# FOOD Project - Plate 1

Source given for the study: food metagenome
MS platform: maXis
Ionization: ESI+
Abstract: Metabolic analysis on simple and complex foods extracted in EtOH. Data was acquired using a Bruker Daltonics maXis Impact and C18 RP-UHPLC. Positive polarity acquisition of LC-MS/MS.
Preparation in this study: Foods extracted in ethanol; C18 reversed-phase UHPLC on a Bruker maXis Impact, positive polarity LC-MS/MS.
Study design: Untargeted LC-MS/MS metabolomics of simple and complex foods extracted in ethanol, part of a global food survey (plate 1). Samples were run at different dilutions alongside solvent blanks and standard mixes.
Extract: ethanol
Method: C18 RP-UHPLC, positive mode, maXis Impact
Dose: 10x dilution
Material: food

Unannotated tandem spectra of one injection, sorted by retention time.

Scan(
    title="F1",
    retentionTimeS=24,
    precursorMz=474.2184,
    mz=[132.102, 86.097, 159.028, 365.104, 291.070, 163.061, 133.106],
    ab=[100, 43, 19, 11, 7, 7, 7]
)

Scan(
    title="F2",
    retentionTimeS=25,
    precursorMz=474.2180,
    mz=[132.102, 86.097, 159.028, 132.076, 365.105, 291.069, 133.105, 163.062, 136.061, 127.040, 329.086, 145.048, 152.058, 135.002],
    ab=[100, 35, 29, 17, 16, 10, 9, 8, 6, 6, 6, 4, 4, 4]
)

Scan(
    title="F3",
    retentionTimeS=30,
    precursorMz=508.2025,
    mz=[166.087, 120.081, 167.090, 121.084, 149.060],
    ab=[100, 90, 12, 6, 5]
)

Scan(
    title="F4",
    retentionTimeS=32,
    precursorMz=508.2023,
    mz=[166.086, 120.081, 121.084, 167.089, 149.060],
    ab=[100, 88, 11, 10, 7]
)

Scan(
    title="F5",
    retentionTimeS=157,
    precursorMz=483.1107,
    mz=[143.016, 179.048, 162.022, 144.017],
    ab=[100, 18, 12, 10]
)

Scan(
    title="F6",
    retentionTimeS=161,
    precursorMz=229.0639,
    mz=[212.037, 158.027, 108.045, 213.042, 229.062, 125.071, 131.018, 186.058, 86.991, 149.010],
    ab=[100, 49, 18, 11, 11, 11, 6, 5, 5, 4]
)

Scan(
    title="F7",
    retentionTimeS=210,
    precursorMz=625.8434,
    mz=[623.034, 622.032, 624.037, 155.082, 540.011, 541.011, 127.088, 477.993, 70.067],
    ab=[100, 45, 18, 10, 10, 8, 6, 5, 4]
)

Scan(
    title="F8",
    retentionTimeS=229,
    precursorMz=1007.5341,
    mz=[558.281, 229.120, 471.249, 342.206, 478.254, 201.125, 705.384, 939.491, 939.993, 330.170, 243.135, 228.136, 559.285, 290.172, 437.245, 940.494, 324.157, 272.126],
    ab=[100, 76, 70, 50, 46, 43, 39, 37, 36, 35, 31, 29, 29, 28, 28, 26, 26, 25]
)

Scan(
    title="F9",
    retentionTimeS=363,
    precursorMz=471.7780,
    mz=[184.074, 185.078, 105.072, 104.108, 469.312, 125.001, 186.079, 149.026, 451.305, 87.103],
    ab=[100, 32, 28, 21, 17, 12, 10, 9, 7, 6]
)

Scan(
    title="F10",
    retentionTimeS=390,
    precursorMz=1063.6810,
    mz=[520.343, 544.342, 184.074, 545.346, 521.345, 104.108, 1063.679, 546.348, 522.346, 566.324],
    ab=[100, 100, 37, 26, 26, 24, 23, 5, 5, 4]
)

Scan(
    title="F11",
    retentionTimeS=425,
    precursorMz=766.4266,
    mz=[765.424, 766.425, 765.333, 766.325, 766.277, 765.250],
    ab=[100, 38, 5, 2, 1, 1]
)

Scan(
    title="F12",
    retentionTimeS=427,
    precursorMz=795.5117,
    mz=[795.511, 227.202, 228.205, 133.087, 229.207, 89.058, 228.166],
    ab=[100, 9, 7, 1, 1, 1, 1]
)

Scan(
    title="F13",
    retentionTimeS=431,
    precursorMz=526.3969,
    mz=[184.074, 227.201, 228.204, 341.307, 185.077],
    ab=[100, 94, 16, 14, 6]
)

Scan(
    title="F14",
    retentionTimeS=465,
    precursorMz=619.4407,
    mz=[619.441, 540.007, 558.019, 477.989, 455.991, 393.972, 475.994, 415.974, 413.976, 331.956, 351.965, 457.980, 289.942, 333.952, 541.008],
    ab=[100, 59, 23, 18, 12, 12, 11, 10, 8, 6, 4, 4, 3, 3, 3]
)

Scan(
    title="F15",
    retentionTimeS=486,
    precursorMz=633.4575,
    mz=[633.456, 353.266, 304.262, 354.272, 133.086],
    ab=[100, 17, 6, 4, 3]
)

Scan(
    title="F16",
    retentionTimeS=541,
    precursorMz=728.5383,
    mz=[601.519, 599.504, 602.523, 183.043, 600.504, 725.503, 603.529, 148.997, 265.253, 135.116, 601.453, 263.239, 95.085, 335.258, 339.286, 121.100, 245.225, 83.084],
    ab=[100, 38, 37, 17, 16, 16, 11, 10, 9, 8, 8, 7, 7, 6, 6, 6, 6, 5]
)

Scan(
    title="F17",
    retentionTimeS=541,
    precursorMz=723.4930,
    mz=[148.997, 723.493, 595.470, 597.485, 721.478, 601.521, 599.502, 596.477, 575.505, 598.493, 573.484, 576.515, 167.007, 600.499, 109.102, 443.254, 183.041, 261.223],
    ab=[100, 50, 45, 35, 34, 24, 19, 19, 18, 17, 11, 10, 7, 7, 6, 6, 6, 5]
)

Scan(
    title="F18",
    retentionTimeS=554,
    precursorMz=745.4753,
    mz=[743.463, 148.998, 601.521, 745.478, 602.525, 599.500, 623.502, 600.506, 465.241, 617.459, 621.488, 622.491, 487.220, 603.535, 443.255, 301.211, 595.476, 489.242],
    ab=[100, 99, 91, 90, 36, 26, 23, 20, 19, 16, 16, 13, 13, 11, 11, 8, 8, 8]
)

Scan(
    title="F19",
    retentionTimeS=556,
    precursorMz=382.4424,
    mz=[382.442, 382.400],
    ab=[100, 8]
)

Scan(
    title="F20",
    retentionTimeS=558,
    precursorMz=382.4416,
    mz=[382.440, 270.318],
    ab=[100, 4]
)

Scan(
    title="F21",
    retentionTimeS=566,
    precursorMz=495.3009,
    mz=[495.300, 363.202],
    ab=[100, 3]
)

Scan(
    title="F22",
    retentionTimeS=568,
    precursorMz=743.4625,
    mz=[601.520, 743.465, 602.524, 599.508, 148.998, 621.493, 603.530, 600.506, 465.235, 617.455, 183.042, 95.087, 301.209, 487.219, 121.103, 323.192, 170.976],
    ab=[100, 75, 29, 28, 28, 12, 11, 10, 9, 8, 8, 6, 6, 6, 6, 5, 4]
)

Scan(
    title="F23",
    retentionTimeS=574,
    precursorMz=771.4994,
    mz=[771.495, 769.481, 627.535, 148.997, 327.229, 628.538, 465.232, 648.596, 487.213, 170.977, 649.516, 605.478, 184.072, 323.196, 330.249, 329.240, 649.591, 466.236],
    ab=[100, 36, 11, 7, 7, 6, 6, 6, 6, 5, 5, 5, 5, 4, 4, 4, 4, 3]
)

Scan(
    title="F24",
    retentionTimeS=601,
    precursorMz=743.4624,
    mz=[601.520, 743.463, 602.525, 599.502, 148.998, 301.213, 183.043, 621.489, 465.240, 323.194, 487.226, 600.504, 617.454, 603.534, 170.979, 95.087, 261.219, 341.301],
    ab=[100, 82, 47, 23, 23, 15, 14, 13, 12, 10, 10, 10, 8, 7, 7, 7, 6, 6]
)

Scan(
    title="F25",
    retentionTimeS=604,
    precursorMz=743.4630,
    mz=[743.460, 601.519, 602.525, 599.502, 148.998, 465.233, 600.509, 621.490, 487.223, 341.303, 121.100, 603.531, 301.211, 489.234, 170.980, 183.040, 467.250, 95.085],
    ab=[100, 96, 36, 26, 20, 18, 16, 12, 12, 11, 10, 10, 9, 8, 7, 6, 6, 6]
)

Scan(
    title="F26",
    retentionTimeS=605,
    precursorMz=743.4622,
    mz=[601.520, 743.462, 148.996, 602.527, 599.508, 621.489, 465.236, 267.267, 301.209, 487.215, 489.243, 467.253, 443.256, 170.980, 261.220, 603.533, 600.510],
    ab=[100, 71, 35, 30, 26, 19, 13, 9, 8, 8, 8, 7, 6, 5, 5, 5, 5]
)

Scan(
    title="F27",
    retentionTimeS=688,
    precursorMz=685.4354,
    mz=[685.436],
    ab=[100]
)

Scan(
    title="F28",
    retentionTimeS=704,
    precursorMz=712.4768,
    mz=[712.474, 309.280, 645.542],
    ab=[100, 23, 6]
)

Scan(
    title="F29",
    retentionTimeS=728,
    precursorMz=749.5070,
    mz=[148.997, 749.508, 623.501, 601.517, 226.951, 624.503, 216.920, 746.473, 747.492, 158.965, 218.921, 602.515, 465.234, 270.976, 385.270, 135.004, 352.903, 294.937],
    ab=[100, 85, 61, 35, 34, 34, 28, 26, 22, 15, 10, 9, 9, 8, 7, 7, 7, 6]
)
